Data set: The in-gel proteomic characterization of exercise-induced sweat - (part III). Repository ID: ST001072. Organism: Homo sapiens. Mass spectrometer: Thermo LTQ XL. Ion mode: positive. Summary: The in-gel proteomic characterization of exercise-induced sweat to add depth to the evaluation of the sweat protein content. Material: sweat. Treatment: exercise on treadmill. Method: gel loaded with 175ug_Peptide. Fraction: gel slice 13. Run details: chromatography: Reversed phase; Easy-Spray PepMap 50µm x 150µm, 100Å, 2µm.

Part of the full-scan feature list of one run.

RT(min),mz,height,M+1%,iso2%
23.77,999.068,1.1e4,-,-
23.77,975.959,1.1e4,-,-
23.77,513.940,1.1e4,-,-
23.77,634.102,1.1e4,-,-
23.77,509.958,1.0e4,-,-
23.77,969.928,9.9e3,-,-
23.77,1306.132,9.7e3,115,-
23.77,475.000,9.5e3,-,-
23.77,515.982,9.1e3,-,-
23.77,1013.971,7.9e3,-,-
23.77,445.858,6.6e3,-,-
23.91,405.044,1.4e4,-,-
23.91,406.028,1.4e4,-,-
23.91,960.978,1.4e4,-,-
23.91,1129.026,1.4e4,-,-
23.91,490.972,1.2e4,-,-
23.91,471.973,1.2e4,-,-
23.91,953.953,1.1e4,-,-
23.91,1353.058,1.1e4,-,-
23.91,983.917,1.1e4,-,-
23.91,968.954,1.1e4,-,-
23.91,899.164,1.0e4,-,-
23.91,404.052,9.6e3,-,-
23.91,919.974,9.0e3,-,-
23.91,405.036,8.1e3,-,-
23.91,892.027,7.0e3,-,-
24.05,1261.164,1.4e4,-,-
24.05,885.028,1.4e4,-,-
24.05,1336.150,1.4e4,-,-
24.05,890.031,1.4e4,-,-
24.05,466.972,1.3e4,-,-
24.05,385.004,1.3e4,-,-
24.05,1002.008,1.2e4,-,-
24.05,1078.029,1.2e4,-,-
24.05,1343.100,1.1e4,-,-
24.05,951.020,1.0e4,-,-
24.05,564.875,1.0e4,-,-
24.05,489.965,9.8e3,-,-
24.05,933.964,9.4e3,-,-
24.05,1327.110,8.1e3,-,-
24.20,1338.145,1.4e4,-,-
24.20,468.003,1.4e4,-,-
24.20,948.070,1.4e4,-,-
24.20,942.977,1.1e4,-,-
24.20,926.103,1.0e4,-,-
24.20,742.090,8.9e3,-,-
24.20,465.011,7.9e3,-,-
24.34,491.958,1.4e4,-,-
24.34,427.990,1.2e4,-,-
24.34,944.050,1.2e4,-,-
24.34,952.988,1.2e4,-,-
24.34,408.996,1.1e4,-,-
24.34,554.938,1.1e4,-,-
24.34,1314.076,1.1e4,-,-
24.34,489.954,1.0e4,-,-
24.34,881.065,1.0e4,-,-
24.34,485.030,9.3e3,-,-
24.34,507.011,9.1e3,-,-
24.34,442.995,9.0e3,-,-
24.34,967.946,8.2e3,-,-
24.48,924.025,1.4e4,-,-
24.48,778.038,1.4e4,-,-
24.48,800.990,1.3e4,-,-
24.48,973.965,1.3e4,-,-
24.48,543.984,1.2e4,-,-
24.48,1333.192,1.1e4,-,-
24.48,931.993,1.1e4,-,-
24.48,1000.994,8.2e3,-,-
24.63,421.033,1.4e4,-,-
24.63,939.032,1.3e4,-,-
24.63,523.127,1.3e4,-,-
24.63,959.968,1.1e4,-,-
24.63,750.054,1.0e4,-,-
24.63,533.926,1.0e4,-,-
24.63,924.051,9.5e3,-,-
24.77,770.060,1.2e4,-,-
24.77,948.945,1.1e4,-,-
24.77,545.055,9.5e3,-,-
24.77,780.034,9.4e3,-,-
24.77,700.119,9.1e3,-,-
24.77,823.981,7.1e3,-,-
24.77,579.961,6.9e3,-,-
24.92,801.998,1.3e4,-,-
24.92,984.152,1.2e4,-,-
24.92,449.090,1.1e4,-,-
24.92,810.945,8.2e3,-,-
24.92,491.101,7.6e3,-,-
25.06,498.975,1.4e4,-,-
25.06,1008.129,1.2e4,-,-
25.06,610.946,1.1e4,-,-
25.06,1521.811,9.7e3,-,-
25.06,682.893,6.5e3,-,-
25.20,515.098,1.4e4,-,-
25.20,906.425,1.4e4,-,-
25.20,907.432,1.3e4,-,-
25.20,440.251,1.2e4,-,-
25.20,470.068,9.0e3,-,-
25.20,673.391,7.7e3,-,-
25.20,520.938,7.2e3,-,-
25.20,503.974,6.9e3,-,-
